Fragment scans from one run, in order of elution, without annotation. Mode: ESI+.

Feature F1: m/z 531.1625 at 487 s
mz: 171.0532; 219.9814; 235.0424; 235.8489; 236.0744; 237.0027; 242.9989; 260.9491; 279.0672; 306.9619; 372.0672; 373.0904; 380.0220; 393.9006; 395.0351; 396.9427; 411.0002; 411.9753; 423.9597; 476.0373; 479.2718; 494.3203; 495.1772; 496.1316; 497.2817; 498.3033; 512.2379; 513.2457
Relative intensity: 50; 112; 546; 50; 68; 131; 247; 75; 57; 437; 221; 101; 76; 63; 77; 364; 878; 300; 57; 50; 65; 324; 80; 143; 78; 62; 999; 377

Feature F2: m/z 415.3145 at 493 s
mz: 119.0648; 120.0596; 126.9703; 133.0252; 246.8675; 258.9747; 276.9424; 278.9788; 294.9623; 397.0460
Relative intensity: 999; 69; 50; 145; 46; 46; 82; 70; 238; 127

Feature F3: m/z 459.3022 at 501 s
mz: 188.9928; 207.0466; 283.0788; 299.0259; 415.0038; 423.1303; 424.0975; 439.0955; 440.0922; 441.1000; 442.1028
Relative intensity: 49; 93; 69; 42; 42; 462; 77; 253; 54; 999; 267

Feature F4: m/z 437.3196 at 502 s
mz: 177.0924; 227.0031; 231.0267; 245.0220; 246.9001; 253.0056; 263.0212; 264.9862; 272.9590; 278.9973; 279.9536; 280.8787; 302.9698; 303.9794; 306.9973; 310.8342; 321.0116; 338.8831; 344.0427; 349.1016; 366.9780; 391.0514; 392.2445; 407.1273; 409.0994; 417.0316; 419.0632; 420.0099
Relative intensity: 75; 83; 44; 83; 50; 52; 48; 61; 65; 57; 43; 53; 999; 157; 45; 55; 138; 51; 42; 65; 96; 126; 42; 86; 146; 92; 282; 46

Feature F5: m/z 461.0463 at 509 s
mz: 188.9966; 207.0110; 283.0609; 285.0605; 299.0129; 383.1315; 407.1091; 425.1281; 426.1257; 441.1882; 443.1258; 444.0918
Relative intensity: 74; 154; 55; 97; 45; 54; 43; 415; 134; 50; 999; 177

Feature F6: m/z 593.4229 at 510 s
mz: 242.8644; 259.0124; 275.0538; 289.0822; 339.0395; 345.1710; 357.0108; 361.0595; 393.0066; 400.9777; 411.0221; 427.1313; 428.0222; 443.1521; 457.0137; 459.0043; 461.0605; 462.0751; 523.0483; 527.2046; 543.0858; 551.0076; 551.9928; 557.1417; 559.2845; 561.2701; 574.1711; 575.1729
Relative intensity: 174; 198; 190; 140; 229; 140; 171; 433; 155; 217; 172; 265; 174; 123; 138; 142; 999; 171; 121; 252; 195; 226; 164; 151; 559; 375; 340; 130

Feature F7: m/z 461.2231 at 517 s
mz: 189.0226; 207.0109; 283.0087; 285.0606; 298.9760; 301.0685; 383.0910; 407.1287; 423.1565; 425.1328; 426.1019; 441.1093; 442.0974; 443.1277; 444.1254
Relative intensity: 62; 188; 57; 72; 61; 52; 54; 48; 44; 390; 129; 490; 163; 999; 256

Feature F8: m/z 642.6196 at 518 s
mz: 236.0738; 358.1413; 372.1003; 373.1003; 384.1020; 402.0761; 412.1313; 413.1097; 442.0900; 476.2327; 477.1870; 478.2474; 494.2545; 495.2571; 496.2486; 497.2109; 512.2557; 513.2355; 514.2068; 530.2405; 531.2384; 554.2777; 555.2573; 624.3956
Relative intensity: 197; 43; 186; 53; 42; 56; 449; 102; 55; 126; 43; 101; 751; 181; 414; 150; 999; 265; 74; 357; 93; 318; 121; 55

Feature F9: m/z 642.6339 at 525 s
mz: 235.9680; 277.9819; 358.0987; 362.1485; 372.0519; 373.0844; 390.1346; 402.0159; 412.0742; 412.9128; 476.2357; 477.2403; 478.1747; 479.1452; 494.2363; 495.2141; 496.2675; 497.3121; 512.2349; 513.2162; 514.1985; 515.2576; 530.2321; 554.2802; 622.2480; 623.3015; 624.4430; 625.3943
Relative intensity: 214; 82; 66; 45; 306; 56; 87; 77; 134; 50; 97; 53; 113; 48; 740; 306; 469; 82; 999; 310; 64; 76; 475; 217; 65; 107; 102; 45

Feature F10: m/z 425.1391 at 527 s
mz: 139.0640; 199.0757; 211.0432; 212.0687; 213.0255; 225.0398; 227.0562; 241.0419; 249.1013; 251.0159; 256.9930; 265.0032; 267.1094; 269.0743; 270.1237; 281.0352; 285.0330; 295.0289; 301.0169; 319.0181; 337.0419; 377.1072; 389.1331; 395.0793; 405.1182; 406.1459; 407.1066; 408.1239
Relative intensity: 70; 171; 820; 165; 92; 132; 86; 84; 82; 153; 69; 151; 117; 999; 181; 84; 90; 124; 76; 99; 91; 162; 74; 94; 400; 99; 706; 191

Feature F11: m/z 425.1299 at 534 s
mz: 189.0056; 211.0805; 224.9498; 235.1176; 252.9929; 265.0333; 267.0322; 269.0903; 280.9937; 283.1017; 285.0154; 300.9950; 303.0719; 305.0186; 306.9854; 311.0194; 325.0158; 335.0173; 352.9957; 377.0774; 379.0612; 387.0663; 393.0906; 395.0766; 405.1012; 406.1385; 407.0747; 408.1284
Relative intensity: 106; 155; 105; 173; 94; 123; 224; 232; 129; 202; 175; 155; 104; 108; 185; 173; 162; 204; 192; 132; 93; 158; 149; 205; 999; 98; 720; 204

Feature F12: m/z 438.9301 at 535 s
mz: 170.9525; 173.0719; 178.9667; 207.0179; 228.9955; 246.9975; 253.0455; 262.9815; 265.0673; 278.9953; 281.0569; 302.9604; 323.0795; 364.9398; 376.9367; 381.0263; 391.1071; 392.0576; 393.1120; 394.2006; 401.0791; 403.1075; 406.0554; 419.0515; 420.0622; 421.0830; 422.1011; 422.9858
Relative intensity: 75; 65; 81; 78; 71; 77; 103; 99; 83; 70; 92; 216; 155; 80; 192; 103; 167; 92; 101; 63; 66; 186; 61; 391; 218; 999; 197; 107

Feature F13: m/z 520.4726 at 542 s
mz: 183.9702; 185.0090; 502.2216; 503.1766
Relative intensity: 999; 47; 763; 232

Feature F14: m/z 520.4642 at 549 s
mz: 183.9971; 415.1086; 431.0802; 432.0508; 459.0133; 502.1707; 503.2140
Relative intensity: 999; 120; 358; 109; 52; 951; 205

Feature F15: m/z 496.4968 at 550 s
mz: 236.0220; 478.2011; 479.1852
Relative intensity: 106; 999; 300

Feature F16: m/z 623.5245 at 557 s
mz: 229.0650; 235.9429; 298.9715; 331.9905; 348.9974; 352.9398; 369.0555; 393.9905; 406.9198; 419.0342; 422.8907; 456.1194; 469.0052; 480.2813; 495.1209; 511.0988; 512.1402; 569.1260; 576.2682; 577.0294; 578.2065; 591.2716; 603.3108; 604.2745; 605.2229; 606.1686; 612.3979; 621.3818
Relative intensity: 160; 74; 240; 67; 999; 79; 96; 86; 102; 497; 71; 82; 480; 92; 101; 133; 63; 131; 98; 119; 72; 63; 157; 235; 151; 546; 79; 674

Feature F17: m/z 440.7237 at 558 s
mz: 227.0150; 235.0569; 252.9032; 270.9503; 277.0648; 283.0026; 285.0763; 295.0571; 320.9850; 327.0627; 339.0682; 341.0028; 351.1227; 365.0842; 375.0855; 381.0826; 382.0087; 383.0807; 384.1340; 393.0992; 395.0775; 403.0782; 405.0489; 421.0764; 422.0739; 422.8317; 423.0963; 423.8752
Relative intensity: 155; 151; 204; 131; 526; 235; 140; 209; 148; 208; 154; 138; 244; 198; 163; 120; 119; 458; 134; 550; 174; 150; 172; 594; 123; 148; 999; 188

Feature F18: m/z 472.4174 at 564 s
mz: 208.0101; 216.0620; 236.0360; 454.1893; 455.1499
Relative intensity: 42; 56; 122; 999; 237

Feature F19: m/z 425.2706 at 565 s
mz: 169.0213; 170.9981; 184.1318; 201.0756; 208.9679; 212.9826; 227.0738; 229.0478; 230.0984; 243.9899; 259.0218; 266.9182; 269.1333; 283.0950; 285.0388; 295.0831; 299.0131; 300.9694; 322.9313; 337.0534; 338.0087; 352.9807; 377.2089; 389.0798; 405.1036; 406.1603; 407.1126; 408.1428
Relative intensity: 336; 171; 110; 87; 91; 92; 175; 583; 126; 100; 126; 141; 248; 163; 91; 116; 83; 114; 105; 133; 86; 145; 133; 504; 457; 286; 999; 216

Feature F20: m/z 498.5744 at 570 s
mz: 236.0767; 480.2541; 481.2133
Relative intensity: 102; 999; 292

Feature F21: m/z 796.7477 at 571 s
mz: 277.1126; 320.9468; 334.9153; 351.0099; 353.0121; 441.0491; 447.0266; 463.1155; 465.0805; 466.0382; 481.0752; 483.0435; 484.1194; 667.2561; 695.4028; 729.3851; 735.2909; 758.3578; 759.4723; 760.4499; 775.4099; 776.3832; 776.5887; 777.4214; 778.2280; 778.4963; 779.5150; 780.4621
Relative intensity: 315; 123; 113; 208; 210; 115; 95; 93; 350; 118; 90; 209; 82; 107; 87; 89; 85; 210; 92; 71; 74; 240; 97; 504; 100; 212; 999; 281

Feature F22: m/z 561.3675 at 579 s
mz: 183.9861; 259.0311; 260.9619; 261.1903; 277.0372; 328.9995; 343.0548; 345.0530; 353.0822; 357.0649; 361.0116; 371.0603; 393.0471; 397.0644; 411.1090; 412.0345; 413.0147; 426.9953; 429.0098; 430.0839; 495.2059; 511.1397; 527.2097; 528.1989; 529.1881; 541.2355; 542.0793; 543.2195
Relative intensity: 488; 193; 264; 162; 172; 266; 149; 271; 224; 214; 308; 223; 155; 304; 520; 208; 353; 156; 999; 271; 273; 461; 501; 150; 839; 154; 203; 163

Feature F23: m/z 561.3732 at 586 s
mz: 183.9962; 229.0082; 242.9995; 259.0528; 260.9758; 271.0118; 275.0788; 297.0658; 310.9773; 313.0697; 320.9097; 327.0958; 329.1027; 341.1471; 345.1139; 354.9917; 360.9753; 409.0915; 411.0544; 412.0453; 429.0285; 430.0377; 445.0940; 497.1338; 511.0928; 527.2584; 528.0653; 529.1346
Relative intensity: 151; 446; 128; 124; 129; 106; 153; 249; 168; 167; 111; 149; 608; 128; 221; 111; 297; 180; 365; 110; 999; 337; 133; 120; 163; 335; 150; 273

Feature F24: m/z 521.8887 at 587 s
mz: 183.9747; 417.1113; 418.0909; 433.0779; 433.4460; 434.0990; 435.1544; 461.1078; 502.2198; 504.1911; 505.2520
Relative intensity: 999; 235; 63; 825; 54; 237; 48; 155; 83; 657; 177

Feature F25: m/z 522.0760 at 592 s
mz: 183.9842; 417.1385; 433.1297; 434.0868; 461.0630; 503.0965; 504.2137; 505.1872
Relative intensity: 436; 57; 174; 72; 53; 67; 999; 277

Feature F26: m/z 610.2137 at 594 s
mz: 480.2521; 481.2332; 498.2606; 499.2384
Relative intensity: 530; 187; 999; 140

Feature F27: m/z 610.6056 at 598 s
mz: 480.2406; 481.2495; 498.2634; 499.2534
Relative intensity: 317; 101; 999; 326

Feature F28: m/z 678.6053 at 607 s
mz: 236.0335; 291.0953; 292.0861; 299.0478; 335.0833; 480.1825; 535.1364; 573.1857; 617.2792; 661.3618; 662.3646
Relative intensity: 70; 179; 47; 73; 85; 77; 104; 46; 59; 999; 302

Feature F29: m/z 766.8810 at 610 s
mz: 247.0993; 254.9864; 291.1246; 309.0328; 335.0012; 705.2935; 748.8275; 749.4426; 750.4549
Relative intensity: 42; 46; 146; 46; 91; 78; 48; 999; 295

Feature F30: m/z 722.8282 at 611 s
mz: 291.0805; 299.0611; 334.9854; 617.2698; 661.3745; 705.3756; 706.3518
Relative intensity: 192; 46; 91; 46; 53; 999; 257

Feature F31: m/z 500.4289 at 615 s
mz: 236.0358; 482.2634; 483.2339
Relative intensity: 103; 999; 377

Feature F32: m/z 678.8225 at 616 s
mz: 291.0886; 292.0807; 335.0645; 353.0513; 441.1001; 535.1123; 573.2606; 617.3898; 661.3785; 661.9849; 662.4078
Relative intensity: 225; 52; 80; 46; 48; 46; 55; 48; 999; 41; 214

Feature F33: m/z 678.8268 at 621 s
mz: 291.1259; 292.0957; 335.0372; 535.1863; 573.3380; 661.3349; 662.3636
Relative intensity: 159; 41; 84; 61; 42; 999; 216

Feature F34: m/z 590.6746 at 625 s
mz: 291.0917; 335.0503; 447.0627; 573.2578; 574.2361
Relative intensity: 151; 50; 100; 999; 181

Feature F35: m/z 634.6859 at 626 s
mz: 291.1170; 335.0646; 491.0608; 573.2572; 617.3263; 618.3291
Relative intensity: 115; 90; 83; 51; 999; 210

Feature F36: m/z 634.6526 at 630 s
mz: 291.1017; 335.0551; 491.1055; 520.2006; 521.2015; 529.1687; 545.2999; 573.2717; 616.7457; 617.3192; 618.3245
Relative intensity: 86; 148; 105; 242; 78; 98; 187; 101; 62; 999; 150

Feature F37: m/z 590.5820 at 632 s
mz: 291.0990; 447.0280; 485.1212; 529.2277; 572.7859; 573.2477; 574.2469
Relative intensity: 160; 102; 56; 65; 54; 999; 218

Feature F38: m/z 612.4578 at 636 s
mz: 482.2685; 483.2261; 498.3189; 499.3418; 500.2908; 501.2756
Relative intensity: 508; 186; 113; 42; 999; 204

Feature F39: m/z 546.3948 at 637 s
mz: 220.9915; 244.9952; 247.1169; 287.0506; 291.1172; 299.0344; 314.9494; 327.0021; 329.0945; 330.0553; 335.0912; 335.9960; 345.0471; 403.0516; 412.1506; 413.1221; 414.0195; 429.0957; 441.1342; 495.1023; 499.1958; 510.2144; 511.2190; 513.2103; 527.2271; 528.5557; 529.1901; 530.1765
Relative intensity: 43; 59; 75; 59; 59; 45; 48; 59; 199; 41; 85; 74; 80; 98; 54; 144; 41; 80; 44; 49; 45; 46; 98; 99; 83; 51; 999; 331

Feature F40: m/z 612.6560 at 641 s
mz: 482.2887; 483.2829; 500.2810; 501.2617
Relative intensity: 404; 145; 999; 278

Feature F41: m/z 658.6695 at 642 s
mz: 567.2383; 584.3141; 585.3239; 610.4043; 638.2148; 638.4237; 638.8711; 639.4366; 640.3062; 641.2522
Relative intensity: 92; 676; 268; 96; 73; 70; 41; 73; 999; 361

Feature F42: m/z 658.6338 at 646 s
mz: 206.0036; 221.0379; 222.9666; 265.0045; 281.9635; 283.0685; 286.0956; 304.0300; 304.9789; 397.0492; 459.1068; 470.2426; 491.9475; 553.3191; 574.8347; 584.2714; 585.3598; 597.3050; 610.2209; 638.3209; 638.9669; 639.2579; 639.4435; 640.3188; 640.8712; 641.3065; 642.3136; 642.5120
Relative intensity: 57; 83; 59; 75; 85; 60; 60; 774; 106; 83; 255; 112; 69; 67; 104; 690; 272; 109; 67; 355; 82; 75; 109; 999; 125; 862; 80; 63

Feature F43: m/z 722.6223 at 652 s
mz: 480.2525; 481.2185; 498.2494; 499.2434; 610.3649
Relative intensity: 578; 199; 999; 190; 74

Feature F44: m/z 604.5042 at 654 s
mz: 220.9424; 255.0397; 305.0716; 349.1187; 350.0053; 447.0204; 448.0901; 499.2634; 544.2664; 568.2261; 586.2007; 587.2766; 588.3279
Relative intensity: 44; 42; 182; 53; 42; 119; 47; 42; 43; 43; 55; 999; 195

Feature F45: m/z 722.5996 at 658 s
mz: 236.0478; 480.2230; 481.2309; 498.2548; 499.2170; 608.4235; 610.3524
Relative intensity: 45; 462; 130; 999; 183; 71; 154

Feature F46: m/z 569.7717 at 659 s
mz: 177.0301; 180.9525; 214.9806; 257.0322; 261.1584; 283.0918; 311.1961; 315.1808; 358.9200; 371.0805; 382.1092; 419.1644; 420.0081; 425.6792; 435.0333; 437.9592; 444.0843; 449.1133; 469.1464; 499.2101; 510.8789; 514.2599; 524.9478; 528.9521; 549.9926; 550.2190; 552.3079; 553.2985
Relative intensity: 129; 60; 97; 49; 80; 59; 124; 112; 49; 989; 111; 122; 63; 52; 279; 50; 66; 50; 69; 48; 53; 49; 48; 58; 60; 72; 87; 999

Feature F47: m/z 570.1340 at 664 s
mz: 177.0191; 283.0612; 353.0155; 371.0359; 372.0567; 553.2615; 554.2520
Relative intensity: 54; 62; 41; 999; 116; 375; 81

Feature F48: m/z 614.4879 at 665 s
mz: 176.9950; 220.9884; 264.9104; 370.8318; 415.0631; 416.0359; 482.2265; 483.1837; 499.1926; 500.3069; 501.3475; 502.3586; 597.3414
Relative intensity: 46; 53; 53; 99; 999; 145; 187; 49; 48; 444; 188; 65; 241

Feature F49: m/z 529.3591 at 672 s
mz: 228.9780; 245.0640; 311.0479; 327.0516; 328.0588; 329.0783; 343.0518; 345.0386; 377.0285; 395.0470; 397.0252; 411.0984; 413.1296; 421.1439; 425.0871; 427.1169; 429.0346; 439.0912; 479.1560; 480.1729; 495.2249; 496.1726; 497.1867; 498.1876; 509.2375; 509.8409; 510.1292; 511.2076
Relative intensity: 70; 72; 80; 213; 183; 320; 151; 190; 72; 176; 62; 183; 145; 59; 111; 62; 163; 124; 487; 139; 356; 134; 999; 208; 82; 75; 139; 209

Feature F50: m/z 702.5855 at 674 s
mz: 221.0134; 264.9797; 271.0840; 309.0316; 315.0784; 316.0356; 353.0619; 459.0634; 503.1695; 504.1680; 597.3678; 641.3065; 642.3017; 664.6941; 681.6947; 682.6761; 683.6744; 684.4009; 684.7778; 685.4352; 686.2124; 686.4431
Relative intensity: 58; 45; 106; 68; 138; 44; 58; 43; 321; 47; 70; 45; 54; 57; 82; 551; 212; 77; 66; 999; 99; 134

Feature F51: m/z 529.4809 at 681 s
mz: 245.0595; 260.9927; 297.0536; 298.9352; 311.0966; 327.0698; 328.0597; 329.0476; 330.0477; 343.0331; 344.9655; 409.0572; 411.0901; 427.0803; 429.0414; 439.0975; 461.1593; 464.1279; 479.1535; 480.1632; 493.2111; 495.1717; 496.2230; 497.1880; 498.2289; 510.2550; 511.2410
Relative intensity: 51; 90; 56; 42; 69; 88; 69; 383; 103; 100; 57; 46; 148; 79; 115; 57; 49; 42; 256; 76; 43; 172; 60; 433; 97; 999; 240

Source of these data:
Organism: Fungi
Mass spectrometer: amaZon X
Preparation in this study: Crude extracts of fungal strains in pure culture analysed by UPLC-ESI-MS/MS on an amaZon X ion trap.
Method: UPLC-ESI-MS/MS, amaZon X
Setting: root endosphere isolate
Material: crude extract of pure fungal culture
Study: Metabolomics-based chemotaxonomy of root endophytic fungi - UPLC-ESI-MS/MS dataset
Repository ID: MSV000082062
